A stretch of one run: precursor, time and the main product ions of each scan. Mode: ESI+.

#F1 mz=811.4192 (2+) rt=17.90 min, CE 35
736.609 100
680.119 56
737.498 19
788.095 17
1164.565 16
722.695 13
1165.564 12
680.944 8
1065.554 8
665.798 8
1221.620 7
666.465 6
793.102 6
789.039 5
727.825 5
793.918 5
1066.470 5
1222.661 4
1166.584 4
994.565 3
456.182 3
801.961 3

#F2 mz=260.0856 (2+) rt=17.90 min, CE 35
242.164 100
216.094 92
251.153 60
214.106 57
243.156 45
250.511 38
232.137 38
194.152 28
171.088 26
202.156 26
219.101 21
200.243 20
139.043 19
186.171 18
241.530 17
244.928 17
387.243 16
239.720 15
178.171 15
217.983 13
185.370 12
190.163 12

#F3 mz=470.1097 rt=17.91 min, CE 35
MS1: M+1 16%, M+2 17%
380.063 100
251.071 55
340.939 52
306.171 9
395.134 7
452.120 6
211.154 6
177.077 5
308.144 4
338.943 3
412.071 2
283.088 2

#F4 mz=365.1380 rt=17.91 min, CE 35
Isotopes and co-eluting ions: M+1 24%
235.072 100
347.186 74
346.285 35
291.099 13
319.146 12
355.897 6
188.916 6
202.930 4
336.964 4
350.235 3
284.148 3
348.313 2
349.213 2
191.054 2
292.114 2
308.930 2

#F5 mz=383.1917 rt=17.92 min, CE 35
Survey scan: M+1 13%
309.047 100
272.804 21
315.048 13
164.832 12
129.010 10
146.940 7
254.947 6
314.035 6
237.065 6
254.193 4
145.060 4
162.956 3
293.128 3
243.000 2
253.232 2
221.185 2
337.101 2
307.840 2
366.272 2

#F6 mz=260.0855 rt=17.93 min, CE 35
214.159 100
242.118 97
243.186 89
216.221 67
250.833 61
245.160 41
219.150 40
232.111 29
241.171 29
251.824 27
224.266 24
194.184 23
160.150 20
234.978 19
150.036 19
228.196 13
172.026 11
200.179 9
163.925 9
174.983 8
212.004 8
171.090 8

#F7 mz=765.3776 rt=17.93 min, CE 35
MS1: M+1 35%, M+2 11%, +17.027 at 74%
748.463 100
751.892 46
752.522 41
745.057 26
738.785 17
742.811 11
743.597 10
741.606 10
735.072 10
754.419 9
746.121 8
729.278 7
736.383 7
749.305 6
731.771 5
750.783 5
721.949 5
725.748 4
731.074 4
737.938 4
747.023 4
739.704 3

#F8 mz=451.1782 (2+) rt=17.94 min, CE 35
322.095 100
378.172 42
433.151 32
410.149 28
288.481 22
432.165 21
391.121 21
407.120 21
421.367 19
197.250 14
434.253 13
328.992 13
392.967 12
345.377 11
387.337 11
406.455 10
167.240 10
271.044 10
416.418 10
369.268 10
355.305 10
338.959 9

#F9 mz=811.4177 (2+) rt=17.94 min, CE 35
736.622 100
680.126 46
1164.575 16
737.539 15
788.572 11
666.085 10
787.838 10
1165.628 9
681.023 8
1065.514 7
722.429 7
723.143 6
1221.599 6
801.759 6
727.707 5
1066.515 4
793.381 4
1222.596 4
994.495 4
794.140 3
1166.635 3
728.667 2

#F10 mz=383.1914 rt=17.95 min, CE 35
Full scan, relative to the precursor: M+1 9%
308.959 100
315.016 35
365.063 20
313.922 14
272.968 12
165.034 11
292.929 10
129.132 7
364.281 7
337.192 7
254.854 7
147.040 6
237.052 6
253.867 5
163.063 4
319.085 4
367.031 4
290.761 3
145.098 3
295.010 3
368.223 3
366.124 3

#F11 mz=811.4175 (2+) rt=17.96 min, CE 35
736.617 100
680.088 47
788.186 18
737.553 16
1164.534 14
722.677 13
666.054 12
1165.624 10
793.671 7
681.070 6
1065.527 6
1222.667 5
801.763 5
1221.536 5
994.447 4
1066.667 4
667.073 3
728.141 3
789.043 3
727.419 3
308.276 2
1166.689 2

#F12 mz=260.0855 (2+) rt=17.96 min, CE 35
250.813 100
242.143 84
243.076 75
214.067 46
245.217 26
251.765 19
194.141 18
216.155 17
241.395 17
139.192 13
219.031 12
237.714 11
236.332 11
224.157 10
204.094 10
170.980 9
176.212 9
332.134 9
230.028 9
188.070 9
150.248 9
217.135 8

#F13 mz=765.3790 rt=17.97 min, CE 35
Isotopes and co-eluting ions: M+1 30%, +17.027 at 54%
748.462 100
752.149 97
745.000 20
743.312 16
746.392 16
738.650 16
734.921 13
731.917 12
749.439 11
750.708 11
742.497 10
754.316 9
741.578 9
737.781 8
733.115 7
722.294 6
755.956 6
383.139 6
713.533 5
726.169 5
755.222 5
729.644 5

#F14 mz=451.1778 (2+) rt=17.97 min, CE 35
433.150 100
322.032 72
305.346 22
304.033 22
423.128 21
434.754 17
269.599 15
391.116 15
259.251 14
432.361 12
425.408 12
385.026 12
271.255 11
421.102 11
215.077 10
289.136 10
324.165 9
405.092 9
371.348 9
437.750 9
330.531 8
439.820 8

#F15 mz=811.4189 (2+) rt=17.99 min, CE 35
737.022 100
736.289 91
679.836 46
680.570 40
788.104 31
1164.555 25
722.591 23
666.066 22
1165.581 17
793.580 11
1065.540 11
801.772 11
1221.558 8
789.015 8
727.722 8
1222.538 7
1066.559 7
994.552 6
723.450 6
308.214 5
792.810 5
737.932 4

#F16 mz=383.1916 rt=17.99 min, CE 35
314.977 100
365.023 55
314.033 40
309.046 39
293.057 27
337.045 20
365.980 10
367.069 9
364.357 9
272.878 8
368.112 8
129.109 6
295.006 5
335.077 5
347.120 5
236.780 4
287.060 4
308.105 4
339.212 4
249.211 4
163.126 4
164.987 4

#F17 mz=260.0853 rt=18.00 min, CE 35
242.056 100
250.948 73
242.984 65
194.143 46
214.181 29
219.011 24
251.783 24
185.165 24
215.836 17
170.986 16
218.133 12
231.218 10
224.240 10
217.129 10
232.103 9
244.823 8
197.227 8
239.300 8
208.859 8
237.148 7
179.166 6
133.943 6

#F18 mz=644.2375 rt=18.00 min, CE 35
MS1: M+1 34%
331.189 100
207.176 41
343.195 24
313.203 20
482.032 18
291.208 16
287.161 15
348.076 14
457.148 10
273.180 9
189.186 9
469.163 7
311.229 7
626.358 6
309.065 5
299.241 5
255.159 4
625.232 4
300.182 4
487.183 4
249.230 4
219.062 4

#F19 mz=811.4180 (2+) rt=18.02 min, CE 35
736.601 100
680.043 49
737.490 25
1164.577 17
788.143 16
722.648 13
681.037 12
666.000 11
1165.534 9
1065.483 9
793.623 8
1222.621 6
801.644 5
1221.622 5
1066.568 5
727.624 4
994.440 4
723.578 4
789.075 4
792.774 3
1166.588 3
728.463 3

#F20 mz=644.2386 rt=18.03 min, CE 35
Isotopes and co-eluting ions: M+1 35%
331.086 100
207.121 36
343.162 22
313.119 20
482.058 17
291.186 13
348.160 12
287.214 10
189.103 10
273.177 9
311.088 7
457.284 6
626.212 6
299.284 5
285.154 5
469.135 5
249.100 4
275.124 4
219.142 4
309.188 4
193.117 4
229.215 3

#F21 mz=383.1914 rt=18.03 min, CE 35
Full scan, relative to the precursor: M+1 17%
315.041 100
364.962 54
314.063 42
293.031 37
308.890 20
366.936 13
336.929 12
374.306 6
365.965 5
367.968 5
339.185 5
272.890 4
323.205 4
342.070 4
221.131 4
354.742 4
281.096 4
347.240 4
317.081 3
348.252 3
287.134 3
295.209 3

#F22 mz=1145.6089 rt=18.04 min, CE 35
1125.730 100
639.522 41
715.291 19
799.464 16
401.337 14
413.002 14
1130.575 9
899.845 8
525.919 8
655.495 7
336.888 7
384.323 4
621.299 4

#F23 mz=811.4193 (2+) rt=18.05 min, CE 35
737.025 100
736.296 90
680.101 73
788.222 32
1164.552 29
722.681 18
1165.612 18
681.003 16
793.326 14
1065.559 12
1221.608 11
665.863 9
727.628 9
666.565 9
801.733 8
1222.537 7
1166.637 6
994.517 6
308.135 6
1066.522 5
794.163 5
737.930 5

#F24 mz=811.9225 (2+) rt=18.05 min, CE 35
737.076 100
680.261 40
681.055 18
1165.584 16
788.355 14
736.395 13
666.273 11
722.895 10
793.671 9
738.015 9
789.141 8
1164.627 7
802.254 7
1222.627 7
1066.531 7
723.605 5
1166.565 5
728.211 5
667.101 4
995.526 4
1065.485 4
794.506 3

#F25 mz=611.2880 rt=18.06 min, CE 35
449.211 100
398.265 83
397.358 43
448.202 42
578.327 27
450.200 18
399.337 17
366.257 11
195.055 11
437.199 11
369.200 10
579.360 8
196.132 6
368.300 6
287.122 5
436.206 5
236.157 5
593.305 5
365.265 5
592.376 4
237.206 4
438.159 3

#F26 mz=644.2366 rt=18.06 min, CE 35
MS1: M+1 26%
331.092 100
207.028 36
313.199 21
343.219 20
481.976 17
348.080 15
291.134 13
287.214 11
273.067 10
189.031 9
626.204 9
349.148 7
469.148 6
309.125 6
625.343 5
481.232 5
457.155 5
219.159 5
299.233 5
285.113 4
229.223 4
275.181 4

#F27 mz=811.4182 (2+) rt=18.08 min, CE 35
737.062 100
736.357 88
680.566 51
679.861 45
788.131 31
1164.547 23
722.604 19
666.119 17
1165.583 13
793.296 11
1221.521 11
1065.484 10
794.167 8
802.206 7
1166.551 7
994.514 6
727.692 6
723.493 6
738.058 6
1066.487 5
1222.612 5
995.547 4

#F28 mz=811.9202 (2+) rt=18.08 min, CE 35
736.793 100
680.233 47
737.532 45
681.117 22
788.544 21
1165.570 17
793.728 13
666.573 12
722.910 12
802.222 10
1166.676 8
1066.499 7
1222.636 7
1164.568 6
728.190 5
1065.547 4
789.451 4
995.533 4
794.613 4
1223.817 3
308.240 3
665.790 3

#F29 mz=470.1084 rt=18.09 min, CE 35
380.013 100
340.964 82
251.078 80
305.930 13
177.164 9
395.037 8
339.037 5
211.121 4
411.984 4
452.082 4
283.097 3
451.346 2

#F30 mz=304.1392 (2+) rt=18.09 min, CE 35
142.110 100
184.103 42
286.099 38
208.175 24
250.043 16
268.116 13
145.053 6
262.779 6
126.966 4
114.047 4
162.962 4
220.062 3
246.070 2

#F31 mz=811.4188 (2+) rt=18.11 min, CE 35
736.582 100
680.085 54
737.543 23
788.155 22
1164.530 18
722.660 15
666.024 15
681.013 10
1165.581 8
1065.544 7
793.244 7
1221.542 7
727.688 6
801.736 5
794.058 5
1222.673 5
789.070 5
1066.533 5
994.448 4
308.254 3
723.503 3
1166.684 3

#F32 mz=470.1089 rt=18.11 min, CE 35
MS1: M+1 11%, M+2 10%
380.061 100
340.957 79
251.068 74
306.035 11
177.159 8
211.085 6
395.046 6
452.240 4
339.141 3
412.019 3
283.028 3
451.479 3
305.323 3
396.164 2

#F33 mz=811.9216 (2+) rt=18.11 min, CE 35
736.973 100
680.603 32
788.697 19
1165.616 12
680.001 12
723.041 12
793.681 9
666.278 9
737.980 7
802.195 6
1164.600 6
1222.684 6
1166.577 5
1066.533 5
681.497 4
667.054 3
728.290 3
1065.548 3
995.547 3
1221.779 3
794.685 2
1223.767 2

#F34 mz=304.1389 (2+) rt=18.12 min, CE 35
142.180 100
184.107 40
285.995 35
208.186 22
268.036 15
250.117 13
145.064 7
262.927 6
127.099 5
114.172 4
162.975 3
109.031 2
220.105 2

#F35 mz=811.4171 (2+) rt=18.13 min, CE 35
736.585 100
680.097 52
737.519 19
1164.526 17
722.648 14
1165.525 12
788.626 12
787.899 11
681.020 9
1065.500 8
665.848 7
793.239 7
1221.586 6
727.743 6
666.483 5
794.019 5
1066.510 5
1222.589 5
723.510 4
802.033 4
1166.566 3
994.422 3

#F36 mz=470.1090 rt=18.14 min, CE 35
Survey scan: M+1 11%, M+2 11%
380.060 100
251.103 79
340.896 77
305.987 15
177.039 9
211.125 5
395.001 5
339.095 4
283.100 3
452.051 3
412.026 2

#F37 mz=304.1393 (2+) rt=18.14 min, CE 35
142.117 100
184.203 40
286.121 38
208.180 24
250.096 14
268.127 14
262.790 8
145.058 7
127.101 5
183.592 4
220.150 3
238.086 3
162.923 3
109.117 3
280.782 3
114.147 3
97.151 3
294.447 2

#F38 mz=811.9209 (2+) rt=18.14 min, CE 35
736.963 100
680.632 33
1165.537 15
788.386 12
680.000 12
666.189 9
793.634 8
722.858 8
737.958 7
789.130 7
1222.589 6
1164.631 6
1166.552 6
723.615 5
1066.546 5
728.148 4
802.575 3
667.027 3
681.493 3
794.456 3
1065.484 3
1223.615 3

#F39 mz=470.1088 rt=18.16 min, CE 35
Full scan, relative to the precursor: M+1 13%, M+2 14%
380.114 100
251.020 74
340.898 73
306.001 14
177.123 8
211.090 5
395.012 5
339.032 4
452.093 4
283.013 4
412.124 3

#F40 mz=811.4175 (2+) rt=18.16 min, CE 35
736.611 100
680.107 43
737.543 22
788.051 20
1164.558 15
666.056 11
681.056 11
1165.588 9
793.722 8
723.121 8
1065.584 7
801.706 7
1221.612 6
789.147 6
722.338 5
1066.531 3
995.400 3
994.420 3
1222.712 3
1166.556 3
666.896 3
727.651 2

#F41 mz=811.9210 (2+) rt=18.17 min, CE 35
736.759 100
680.286 55
737.563 36
788.509 26
681.073 21
1165.617 17
1164.750 12
722.763 11
802.190 10
666.643 9
1222.725 8
728.158 8
723.466 7
793.419 7
1066.535 6
794.116 6
1166.693 5
995.549 5
665.999 4
1221.619 4
1065.428 3
1067.526 3

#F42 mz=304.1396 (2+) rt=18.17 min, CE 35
142.171 100
286.132 62
184.158 43
250.149 26
208.139 25
267.965 13
262.632 13
127.055 11
218.165 10
246.218 8
217.133 8
294.946 7
114.057 7
259.387 7
274.104 6
145.018 6
244.667 5
279.948 5
289.093 5
239.429 5
258.118 4
287.204 4

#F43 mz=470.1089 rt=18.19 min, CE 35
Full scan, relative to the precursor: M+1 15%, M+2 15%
380.046 100
340.872 84
251.083 80
306.075 16
177.067 9
395.016 7
211.102 7
411.957 4
452.070 4
283.097 3
339.055 3

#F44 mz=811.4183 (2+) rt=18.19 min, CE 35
736.620 100
680.042 49
737.519 19
1164.514 15
722.664 15
787.832 12
788.609 11
1165.553 11
680.984 10
665.868 7
793.352 7
1065.502 7
666.569 6
727.746 5
1066.494 5
1221.606 5
794.196 4
1222.527 4
994.544 3
802.073 3
995.493 3
1166.500 2

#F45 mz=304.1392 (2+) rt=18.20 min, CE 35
286.037 100
142.118 70
246.102 55
184.112 44
262.847 28
208.243 22
258.150 18
218.001 17
295.230 16
188.098 16
216.912 14
275.942 12
276.845 12
287.807 11
294.543 11
247.316 11
260.291 9
201.154 8
273.301 8
250.072 8
145.174 8
288.965 7

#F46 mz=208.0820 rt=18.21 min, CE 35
192.069 100
176.043 43
190.099 24
138.129 22
194.063 18
191.142 12
180.090 11
193.099 11
198.935 11
152.138 9
151.138 8
162.162 8
145.128 7
175.069 7
167.036 6
149.168 5
166.028 5
172.093 5
148.154 4
185.099 4
164.173 4
133.179 4

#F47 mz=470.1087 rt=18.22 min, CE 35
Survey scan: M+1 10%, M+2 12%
380.066 100
340.860 80
251.140 74
305.955 14
177.139 9
211.089 5
395.019 5
339.048 4
283.101 4
452.203 4
412.134 2

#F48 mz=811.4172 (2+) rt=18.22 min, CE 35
736.335 100
737.076 91
680.111 68
788.109 38
1164.541 26
666.069 19
1165.545 16
723.096 13
1065.476 12
680.893 12
722.395 12
1221.644 11
801.713 11
793.252 10
727.811 10
1222.553 8
1066.521 7
794.093 7
789.149 6
994.506 5
780.200 5
1166.655 4

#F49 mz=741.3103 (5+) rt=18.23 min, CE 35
885.881 100
898.313 99
728.767 73
894.167 60
726.934 60
901.302 54
904.368 52
908.741 47
896.870 46
876.838 41
886.934 38
879.090 32
883.154 30
889.262 27
881.113 26
876.091 24
902.385 24
874.465 23
872.416 22
890.222 20
723.441 19
884.004 18

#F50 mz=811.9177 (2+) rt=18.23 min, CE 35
736.816 100
680.579 41
737.626 35
788.531 22
679.973 19
1165.586 18
722.989 15
666.308 11
793.708 9
802.263 9
1066.516 8
1164.624 8
1166.583 6
1222.623 6
728.065 6
681.444 5
789.503 4
667.056 4
995.437 4
1221.791 4
794.420 3
1065.601 3

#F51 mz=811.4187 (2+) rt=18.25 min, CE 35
736.596 100
680.492 31
679.807 23
788.134 21
1164.525 16
737.572 15
666.018 13
723.215 9
1165.559 9
793.193 7
722.411 7
1065.513 6
801.840 6
1221.588 6
727.767 5
1222.589 4
1066.579 4
789.159 4
794.095 3
1166.539 3
994.468 3
666.946 3

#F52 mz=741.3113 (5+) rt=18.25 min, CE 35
898.302 100
885.835 79
728.847 60
893.832 59
883.477 49
908.814 45
886.933 34
901.596 32
896.901 30
881.590 28
723.447 27
727.018 26
904.354 24
889.643 24
725.299 23
891.154 20
902.789 19
876.346 18
878.850 14
718.170 13
882.739 12
900.946 12

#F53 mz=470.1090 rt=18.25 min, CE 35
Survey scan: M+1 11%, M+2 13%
380.068 100
251.163 81
340.916 76
306.093 11
177.104 9
395.063 6
211.021 6
452.194 6
283.191 3
451.155 3
339.124 3
412.072 2
308.127 2

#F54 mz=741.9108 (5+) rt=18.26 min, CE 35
898.430 100
885.865 82
729.327 67
894.016 62
728.477 51
889.645 43
908.756 38
886.719 35
901.180 33
876.387 29
723.584 27
727.234 27
896.819 26
893.270 25
887.610 24
725.349 23
730.652 23
879.608 22
902.101 20
726.492 19
905.069 19
715.273 19

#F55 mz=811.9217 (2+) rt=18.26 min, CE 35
736.785 100
680.258 47
737.506 41
788.563 26
1165.627 16
680.926 16
722.909 13
793.874 12
1164.698 10
666.244 10
1166.578 9
1222.697 9
1066.468 8
802.243 8
667.071 5
681.609 4
1065.499 4
995.541 4
789.572 4
1221.729 4
308.216 3
727.798 3

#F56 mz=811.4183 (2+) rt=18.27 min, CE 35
737.035 100
736.289 96
679.904 52
680.536 50
788.155 30
1164.524 27
722.659 22
666.125 19
1165.620 16
1065.565 15
793.255 12
1221.602 12
801.734 10
728.156 8
1222.581 8
1066.549 7
994.439 6
667.005 5
1166.589 5
737.939 5
727.543 5
456.261 5

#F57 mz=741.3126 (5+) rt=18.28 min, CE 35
898.403 100
729.046 95
893.734 86
885.609 84
901.249 51
908.944 50
727.081 43
902.263 35
889.245 34
886.490 33
723.572 31
882.916 31
904.168 28
881.746 27
730.605 26
896.746 24
883.881 24
728.407 22
894.693 21
890.014 20
878.576 18
853.810 18

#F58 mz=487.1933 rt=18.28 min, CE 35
325.168 100
441.009 30
469.106 19
471.997 11
381.065 9
468.414 5
455.911 4
473.024 4
399.057 4
471.087 4
405.063 3
307.252 3
397.299 3
422.941 3
383.277 3
443.667 3
207.104 2
478.289 2

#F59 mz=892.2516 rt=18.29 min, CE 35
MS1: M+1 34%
874.389 100
802.644 90
817.411 76
871.479 71
868.891 68
761.006 65
505.091 52
627.700 50
855.919 36
522.984 34
729.902 32
426.288 29
308.292 27
421.968 27
838.515 26
480.332 24
455.257 23
794.365 22
825.728 21
810.265 21
803.305 20
677.809 20

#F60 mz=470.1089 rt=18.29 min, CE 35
340.921 100
380.082 92
251.076 70
306.166 20
177.011 12
452.228 7
211.099 6
395.101 5
412.096 5
308.220 5
283.110 4
305.305 3
339.116 3
451.367 2
188.102 2

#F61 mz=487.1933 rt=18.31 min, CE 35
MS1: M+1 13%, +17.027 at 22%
325.149 100
468.979 12
441.058 10
472.039 4
307.099 4
381.087 3
397.112 2

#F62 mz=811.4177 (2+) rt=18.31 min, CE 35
736.597 100
679.921 29
680.532 29
737.562 18
1164.535 17
788.181 15
666.083 14
722.621 13
1165.542 10
1065.527 8
793.100 6
801.726 6
1221.665 6
1166.597 4
994.496 4
1066.538 4
1222.616 4
723.607 4
728.290 3
671.472 3
789.058 3
727.587 2

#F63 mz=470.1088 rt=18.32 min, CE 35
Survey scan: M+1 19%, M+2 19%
340.905 100
380.118 96
251.057 77
306.015 28
177.018 14
394.966 7
452.240 6
412.046 5
339.036 5
283.061 5
210.984 5
308.245 4
307.074 2

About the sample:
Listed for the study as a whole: Allium tuberosum, Allium fistulosum x Allium tuberosum, Allium fistulosum, blank sample
Acquired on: LTQ-FT (Thermo Fisher Scientific)
Run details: tissue: leaf; cultivar: Kinumidori; organism: Allium tuberosum
Data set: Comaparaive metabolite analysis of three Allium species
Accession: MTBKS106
